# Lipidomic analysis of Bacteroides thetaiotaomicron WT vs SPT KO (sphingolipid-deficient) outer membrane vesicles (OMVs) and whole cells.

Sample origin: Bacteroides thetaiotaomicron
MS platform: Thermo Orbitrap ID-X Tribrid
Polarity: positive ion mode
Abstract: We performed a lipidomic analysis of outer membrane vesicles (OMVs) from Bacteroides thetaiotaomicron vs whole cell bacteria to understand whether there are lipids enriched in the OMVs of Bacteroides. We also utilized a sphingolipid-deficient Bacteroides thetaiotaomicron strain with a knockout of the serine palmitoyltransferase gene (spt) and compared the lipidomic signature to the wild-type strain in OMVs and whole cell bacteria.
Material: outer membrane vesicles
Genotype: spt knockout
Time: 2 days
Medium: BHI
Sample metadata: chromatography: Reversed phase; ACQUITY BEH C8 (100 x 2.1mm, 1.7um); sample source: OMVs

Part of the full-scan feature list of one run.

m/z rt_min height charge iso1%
617.548 10.57 6.0e4 1 42
793.496 10.57 5.3e4 - -
533.529 10.62 1.9e5 1 39
550.556 10.62 1.6e5 1 39
746.700 10.65 6.0e4 1 46
731.438 10.69 5.2e4 1 65
689.428 10.70 2.3e5 1 54
667.446 10.70 7.0e4 1 58
882.722 10.70 5.7e4 1 76
521.529 10.71 5.5e4 - -
576.572 10.72 5.0e4 - -
726.483 10.72 5.4e4 1 57
543.511 10.73 1.0e5 1 43
677.692 10.74 7.6e4 1 51
581.527 10.74 6.4e4 1 45
743.617 10.74 6.2e4 1 51
738.661 10.74 5.7e4 1 62
805.512 10.78 6.9e4 1 65
230.907 10.78 6.0e4 - -
594.781 10.78 4.7e4 - -
428.852 10.78 1.9e5 - -
366.882 10.78 1.0e5 - -
564.572 10.78 6.2e4 - -
668.785 10.78 5.4e4 - -
569.527 10.79 9.8e4 1 53
547.545 10.80 4.9e4 1 45
772.274 10.85 7.9e4 1 61
572.826 10.85 7.9e4 - -
819.791 10.86 7.5e4 1 56
769.632 10.87 1.0e5 1 53
764.677 10.87 7.8e4 1 57
896.737 10.87 5.1e4 - -
757.632 10.88 9.2e4 1 68
1087.324 10.89 5.7e4 1 76
1086.323 10.89 4.9e4 - -
752.676 10.90 8.7e4 1 51
996.309 10.91 5.6e4 1 99
357.356 10.92 5.7e4 - -
1220.345 10.93 6.2e4 - -
557.527 10.94 1.5e5 1 46
